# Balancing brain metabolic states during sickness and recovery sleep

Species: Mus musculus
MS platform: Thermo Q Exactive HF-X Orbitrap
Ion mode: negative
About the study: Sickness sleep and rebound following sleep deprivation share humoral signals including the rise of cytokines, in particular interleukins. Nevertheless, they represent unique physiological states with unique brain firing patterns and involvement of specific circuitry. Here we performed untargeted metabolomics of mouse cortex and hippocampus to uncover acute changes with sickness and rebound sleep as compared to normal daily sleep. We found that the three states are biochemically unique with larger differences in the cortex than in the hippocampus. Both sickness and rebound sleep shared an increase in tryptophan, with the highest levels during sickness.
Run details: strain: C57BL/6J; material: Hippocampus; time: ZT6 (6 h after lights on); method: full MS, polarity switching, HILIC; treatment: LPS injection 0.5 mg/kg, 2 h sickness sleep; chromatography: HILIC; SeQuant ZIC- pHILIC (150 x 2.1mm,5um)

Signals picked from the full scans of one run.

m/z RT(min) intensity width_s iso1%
101.0608 0.83 4.3e6 5 -
87.0451 0.85 3.5e6 8 -
84.0090 0.85 1.2e6 19 -
101.0607 0.87 4.4e6 15 -
166.9936 0.87 1.1e6 15 -
143.1076 0.96 3.2e6 24 -
87.0451 0.98 3.5e6 14 -
138.0195 0.98 3.3e6 11 -
73.0294 0.98 2.2e6 17 -
107.0362 1.06 5.1e5 5 -
91.0221 1.08 4.5e6 5 -
138.0196 1.10 3.4e6 7 -
73.0295 1.10 2.1e6 7 -
123.0215 1.10 4.9e5 28 -
106.0410 1.17 3.5e6 5 6
311.1680 1.17 2.3e6 5 -
132.0566 1.17 3.7e5 5 -
255.2329 1.19 4.6e6 29 -
101.0607 1.21 4.4e6 11 -
138.0195 1.21 3.6e6 26 -
281.2484 1.21 2.3e6 3 -
865.5037 1.21 9.5e5 7 58
87.0451 1.23 3.8e6 20 -
473.2824 1.23 3.4e6 8 27
421.2265 1.23 1.6e6 10 21
412.9827 1.23 7.8e5 13 -
337.2055 1.23 4.0e5 6 -
769.5034 1.23 3.3e5 9 -
888.6251 1.23 3.3e5 8 49
465.3044 1.23 2.9e5 10 -
506.9892 1.25 3.7e6 10 12
442.9932 1.25 2.7e6 10 13
353.2153 1.25 9.6e5 8 31
309.1741 1.25 6.2e5 10 -
878.4989 1.25 5.6e5 8 50
832.5148 1.25 5.1e5 8 59
183.0104 1.25 5.0e5 8 -
353.2002 1.25 4.8e5 11 -
81.2970 1.25 4.7e5 10 -
838.5612 1.25 4.2e5 9 -
81.2977 1.25 3.8e5 10 -
410.2369 1.25 2.9e5 18 -
334.2255 1.25 2.8e5 10 -
84.8009 1.25 2.8e5 9 -
416.7608 1.27 2.6e6 8 52
885.5511 1.27 2.5e6 7 54
788.5460 1.27 1.5e6 8 47
786.5301 1.27 1.3e6 7 45
513.2749 1.27 1.3e6 10 38
810.5301 1.27 1.0e6 7 54
323.1684 1.27 6.9e5 9 -
279.1634 1.27 6.1e5 12 -
760.5139 1.27 5.9e5 8 -
329.2486 1.27 5.6e5 11 -
77.7930 1.27 4.9e5 9 -
392.7608 1.27 4.3e5 7 -
362.2368 1.27 3.9e5 9 -
393.7685 1.27 3.9e5 7 -
77.7937 1.27 3.8e5 11 -
307.1946 1.27 3.7e5 8 -
381.2316 1.27 3.6e5 7 -
388.2528 1.27 3.5e5 11 -
337.1842 1.27 3.3e5 10 -
66.2878 1.27 3.2e5 11 -
358.2421 1.27 3.0e5 12 -
806.4991 1.27 2.8e5 8 48
331.2640 1.29 1.3e6 9 29
883.5349 1.29 1.1e6 8 42
555.2727 1.29 8.4e5 10 29
857.5194 1.29 7.7e5 8 43
369.3007 1.29 5.8e5 10 32
309.1528 1.29 5.3e5 9 -
307.2640 1.29 5.3e5 9 -
882.5304 1.29 5.2e5 8 -
367.2851 1.29 4.6e5 20 -
259.2430 1.29 3.6e5 15 -
279.2329 1.31 4.0e6 10 26
75.8091 1.31 2.2e6 10 -
75.8098 1.31 2.1e6 9 -
305.2478 1.31 2.0e6 10 28
509.2882 1.31 1.1e6 10 27
309.2798 1.31 7.3e5 11 -
467.3141 1.31 6.3e5 9 24
76.0599 1.31 5.2e5 9 -
447.1340 1.31 5.1e5 11 -
70.3130 1.31 5.1e5 10 -
70.3136 1.31 5.0e5 9 -
76.0606 1.31 4.3e5 10 -
295.1372 1.31 4.2e5 9 -
549.3198 1.31 3.1e5 9 -
483.2727 1.31 3.0e5 9 -
355.3217 1.31 2.8e5 10 -
266.1473 1.31 2.7e5 12 -
253.2174 1.32 1.9e6 11 18
241.2172 1.32 1.6e6 10 20
299.2589 1.32 1.3e6 21 17
248.0799 1.32 1.0e6 10 34
267.2329 1.32 8.0e5 10 -
295.2277 1.32 6.4e5 9 -
275.2015 1.32 4.0e5 4 -
265.1396 1.32 3.9e5 12 -
546.3201 1.32 3.5e5 15 -
187.0975 1.32 3.1e5 13 -
304.7761 1.32 2.8e5 6 -
270.2074 1.34 3.4e6 10 15
277.1808 1.34 3.1e6 12 16
303.2247 1.34 1.4e6 9 23
303.2738 1.34 1.1e6 10 19
301.2172 1.34 1.0e6 13 26
726.5451 1.34 6.8e5 8 57
223.0279 1.34 6.0e5 3 -
722.5135 1.34 3.5e5 17 -
237.1861 1.34 2.7e5 12 -
766.5404 1.36 2.7e6 7 50
746.5140 1.36 2.7e6 8 54
790.5403 1.36 2.5e6 7 53
762.5088 1.36 2.3e6 8 52
109.0406 1.36 1.8e6 4 -
107.0362 1.36 1.8e6 4 -
774.5457 1.36 1.6e6 7 58
748.5300 1.36 1.1e6 7 53
91.0301 1.36 1.1e6 4 -
132.0566 1.36 1.0e6 6 -
772.5297 1.36 9.9e5 8 68
764.5248 1.36 9.7e5 7 41
120.0565 1.36 8.7e5 7 -
738.5088 1.36 8.4e5 6 35
750.5454 1.36 8.4e5 7 53
83.0250 1.36 8.3e5 7 -
269.2123 1.36 8.2e5 10 -
163.0625 1.36 7.4e5 4 -
213.1860 1.36 7.2e5 9 -
145.0519 1.36 6.2e5 10 -
136.0515 1.36 5.3e5 11 -
269.1393 1.36 5.0e5 11 -
157.0514 1.36 4.9e5 8 -
716.5243 1.36 4.3e5 6 -
110.0359 1.36 4.2e5 9 -
313.2382 1.36 4.1e5 16 -
309.1703 1.36 4.0e5 12 -
742.5399 1.36 4.0e5 10 61
124.0514 1.36 3.8e5 22 -
122.0358 1.36 3.5e5 11 -
700.5293 1.36 3.5e5 12 58
319.2275 1.36 3.1e5 17 -
711.4234 1.38 1.9e6 10 38
299.2017 1.38 7.9e5 11 -
788.5242 1.38 7.7e5 7 43
77.2714 1.38 7.4e5 9 -
271.2278 1.38 7.1e5 15 -
77.2721 1.38 4.8e5 9 -
253.1445 1.38 3.8e5 10 -
149.0094 1.38 3.6e5 18 -
417.2395 1.38 3.3e5 6 -
655.4222 1.38 3.1e5 10 -
209.1547 1.38 3.0e5 9 -
608.3207 1.38 2.9e5 10 -
77.3830 1.38 2.8e5 8 -
166.0510 1.38 2.7e5 41 -
101.0607 1.40 4.6e6 11 -
165.0407 1.40 2.6e6 13 -
239.0596 1.40 1.8e6 12 -
223.0283 1.40 1.2e6 14 -
313.0785 1.40 7.7e5 11 -
339.3266 1.40 7.0e5 19 -
284.2569 1.40 4.9e5 6 -
697.2916 1.40 4.7e5 10 50
327.2176 1.40 3.2e5 18 -
173.8587 1.40 2.8e5 8 -
209.0947 1.42 1.2e6 8 -
731.4055 1.42 4.6e5 12 -
311.2228 1.42 2.9e5 20 -
279.1238 1.44 2.5e6 3 -
283.2244 1.44 2.5e6 12 -
91.0301 1.44 6.3e5 8 -
163.0621 1.44 4.5e5 7 -
459.0081 1.44 4.1e5 9 -
213.1496 1.44 2.9e5 16 -
240.0593 1.44 2.8e5 13 -
311.2955 1.45 2.7e6 13 22
133.0657 1.45 2.5e6 4 -
568.2682 1.45 1.5e6 10 21
870.5880 1.45 1.0e6 10 38
284.2748 1.45 5.8e5 8 -
403.3064 1.45 5.4e5 11 -
894.5878 1.45 3.3e5 4 -
367.3578 1.45 2.9e5 10 -
143.1076 1.47 3.6e6 43 -
87.0451 1.47 3.2e6 6 -
842.5563 1.47 2.1e6 19 58
866.5562 1.47 1.3e6 14 65
71.0677 1.47 9.8e5 17 -
71.0683 1.47 8.9e5 13 -
284.2581 1.47 8.3e5 9 -
792.5413 1.47 6.0e5 19 69
699.4979 1.47 5.8e5 13 52
848.6033 1.47 5.4e5 19 66
693.4125 1.47 4.6e5 9 40
673.4817 1.47 4.0e5 17 55
846.5872 1.47 4.0e5 18 77
758.5710 1.47 3.7e5 9 60
417.3219 1.47 3.4e5 14 -
317.2121 1.47 2.8e5 15 -
70.8173 1.49 4.6e6 14 -
401.2906 1.49 2.5e6 13 22
297.2433 1.49 2.5e6 19 19
269.2485 1.49 2.1e6 23 21
794.5565 1.49 7.0e5 19 -
284.6580 1.49 5.3e5 10 -
155.1076 1.49 5.3e5 20 -
371.2801 1.49 5.2e5 9 -
281.8809 1.49 5.1e5 6 -
284.2276 1.49 4.4e5 20 -
127.0399 1.49 4.0e5 21 -
300.2623 1.49 3.0e5 8 -
373.2594 1.49 2.9e5 14 -
133.0658 1.51 3.2e6 11 -
283.2569 1.51 3.2e6 13 23
182.9640 1.51 3.1e6 3 -
283.2497 1.51 1.3e6 8 -
314.2699 1.51 1.2e6 14 16
70.5710 1.51 1.1e6 18 -
145.0505 1.51 9.3e5 14 -
285.1260 1.51 8.5e5 8 -
186.1135 1.51 5.7e5 12 -
189.0920 1.51 5.3e5 14 -
297.2800 1.51 4.8e5 11 -
283.2441 1.51 4.7e5 11 -
818.5565 1.51 4.6e5 11 50
310.3114 1.51 4.4e5 18 -
723.5962 1.51 3.9e5 13 -
373.2958 1.51 3.8e5 9 -
268.2645 1.51 3.4e5 17 -
715.6104 1.51 3.3e5 11 -
310.2386 1.51 3.2e5 10 -
329.2333 1.51 3.2e5 10 -
296.2593 1.53 3.5e6 13 19
298.2749 1.53 1.6e6 16 25
97.0294 1.53 1.1e6 14 -
70.5716 1.53 9.7e5 18 -
219.1026 1.53 7.6e5 17 -
619.2891 1.53 7.0e5 11 -
283.2470 1.53 6.7e5 17 -
283.2911 1.53 5.1e5 18 -
395.2437 1.53 4.3e5 20 -
291.1962 1.53 2.8e5 14 -
433.2339 1.53 2.8e5 6 -
163.0764 1.53 2.7e5 21 -
101.0607 1.55 4.4e6 20 -
280.2649 1.55 1.2e6 18 32
205.1597 1.55 1.1e6 20 -
457.1869 1.55 9.2e5 16 34
329.2694 1.55 7.5e5 12 -
312.2544 1.55 7.2e5 18 -
326.2701 1.55 7.0e5 16 -
283.1774 1.55 4.0e5 18 -
393.2776 1.55 3.9e5 20 -
211.1339 1.55 3.6e5 12 -
283.2755 1.57 2.3e6 9 -
184.9611 1.57 1.8e6 10 -
344.2805 1.57 1.1e6 18 -
123.0215 1.57 4.3e5 11 -
789.5771 1.57 3.8e5 19 -
111.0450 1.57 3.3e5 27 -
522.2839 1.57 2.9e5 19 -
242.1762 1.58 1.5e6 9 15
284.2594 1.58 5.6e5 11 -
791.5936 1.58 4.9e5 18 -
795.5593 1.58 4.4e5 14 -
283.3485 1.58 2.9e5 8 -
185.1182 1.60 3.1e5 19 -
112.9855 1.62 3.3e6 6 -
129.0920 1.62 2.7e6 32 -
528.3096 1.62 5.3e5 13 32
185.0277 1.62 3.7e5 8 -
480.3094 1.64 1.7e6 13 25
215.1106 1.64 7.7e5 8 -
464.3145 1.64 5.1e5 15 33
226.1812 1.64 5.0e5 12 -
431.2285 1.64 3.7e5 11 -
214.0543 1.64 2.9e5 6 -
500.2784 1.66 3.1e6 12 29
462.2990 1.66 1.5e6 13 31
228.1604 1.66 3.6e5 7 -
155.0713 1.66 3.0e5 19 -
478.2938 1.68 2.4e6 10 27
171.1026 1.68 1.1e6 23 10
283.3049 1.68 1.0e6 9 -
436.2831 1.68 5.8e5 11 25
309.0976 1.68 3.3e5 4 -
163.1128 1.68 3.1e5 15 -
157.1233 1.70 4.6e6 34 -
452.2782 1.70 1.7e6 10 22
248.0799 1.70 4.2e5 19 -
174.0407 1.71 1.8e6 46 -
357.2031 1.71 1.4e6 7 -
300.1815 1.71 1.4e6 8 24
83.0250 1.71 1.4e6 4 -
91.0301 1.71 9.5e5 8 -
213.9638 1.71 9.4e5 11 -
463.2832 1.71 6.7e5 10 29
163.0624 1.71 6.7e5 8 -
145.0519 1.71 6.5e5 8 -
136.0515 1.71 5.9e5 8 -
82.0410 1.71 5.5e5 6 -
148.0515 1.71 5.3e5 28 -
120.0566 1.71 4.3e5 9 -
133.0519 1.71 4.1e5 10 -
150.0671 1.71 3.8e5 9 -
111.0563 1.71 3.3e5 6 -
110.0358 1.71 3.2e5 8 -
81.0457 1.71 2.8e5 8 -
97.0406 1.71 2.8e5 4 -
199.7694 1.71 2.7e5 10 -
138.0195 1.73 3.1e6 11 -
157.0869 1.73 6.9e5 17 -
134.0359 1.73 3.8e5 12 -
483.1162 1.73 3.0e5 13 -
582.3415 1.75 3.8e6 9 28
584.3574 1.75 2.4e6 10 29
437.2671 1.75 2.2e6 10 20
254.1163 1.75 1.9e6 6 -
151.0399 1.75 9.7e5 32 -
461.2674 1.75 8.6e5 9 22
520.3409 1.75 8.1e5 8 21
604.3260 1.75 5.9e5 10 30
522.3564 1.75 4.5e5 9 36
149.0607 1.75 4.1e5 10 -
490.2938 1.75 4.0e5 7 -
457.2360 1.75 3.8e5 9 -
170.1186 1.75 3.7e5 8 -
129.0920 1.77 2.5e6 20 -
131.0712 1.77 1.1e6 7 -
206.0822 1.77 6.8e5 4 -
202.1084 1.77 6.2e5 6 -
180.0192 1.77 5.8e5 7 -
468.2491 1.77 5.8e5 7 -
152.9957 1.77 5.0e5 8 -
208.1028 1.77 4.7e5 6 -
492.3096 1.77 3.0e5 9 -
125.0008 1.77 2.7e5 7 -
494.3252 1.79 2.7e6 7 25
464.2781 1.79 1.5e6 7 23
222.0263 1.79 1.1e6 3 -
172.0978 1.79 6.9e5 3 -
236.1056 1.79 3.9e5 6 -
554.3096 1.79 3.1e5 4 -
165.0556 1.79 3.0e5 6 -
225.1859 1.79 2.7e5 4 -
85.0295 1.81 3.3e6 4 -
261.1343 1.81 1.4e6 3 -
115.0399 1.81 1.3e6 39 -
135.0451 1.81 8.0e5 6 -
172.1343 1.81 6.4e5 3 -
186.1135 1.81 6.4e5 4 -
143.0349 1.81 5.9e5 6 -
170.0822 1.81 5.2e5 7 -
297.1343 1.81 4.0e5 6 -
159.1026 1.81 3.7e5 6 -
185.0818 1.81 3.1e5 15 -
157.0504 1.81 3.1e5 12 -
99.0087 1.81 2.6e5 21 -
121.0294 1.83 4.5e6 54 -
73.0294 1.83 2.4e6 6 -
103.0400 1.83 1.6e6 4 -
123.0563 1.83 1.3e6 6 -
78.9590 1.83 1.1e6 10 -
244.1189 1.83 8.4e5 13 -
378.2414 1.83 7.5e5 3 -
201.1132 1.83 5.9e5 4 -
310.1296 1.83 5.3e5 6 -
130.0508 1.83 4.4e5 4 -
156.0666 1.83 4.4e5 4 -
306.0764 1.83 4.3e5 13 -
133.9916 1.83 3.9e5 3 -
137.0355 1.83 3.8e5 6 -
226.1085 1.83 3.5e5 4 -
173.0454 1.83 3.5e5 8 -
159.0661 1.83 3.4e5 17 -
88.0404 1.83 3.0e5 15 -
160.0613 1.83 2.9e5 3 -
201.0768 1.83 2.7e5 10 -
89.0244 1.85 3.2e6 6 -
179.0113 1.85 1.7e6 28 -
107.0362 1.85 1.3e6 6 -
166.9936 1.85 1.3e6 53 -
132.0566 1.85 9.1e5 6 -
187.0975 1.85 7.7e5 7 -
121.0518 1.85 5.7e5 13 -
202.0387 1.85 4.9e5 5 -
146.0458 1.85 3.0e5 8 -
169.0982 1.86 3.6e6 8 8
188.0927 1.86 2.0e6 7 8
237.0914 1.86 5.7e5 6 -
86.9747 1.86 4.5e5 9 -
215.0923 1.86 3.1e5 12 -
123.0216 1.88 3.4e6 10 3
138.0196 1.88 3.2e6 9 -
96.9695 1.88 1.9e6 40 -
156.9460 1.88 1.4e6 7 -
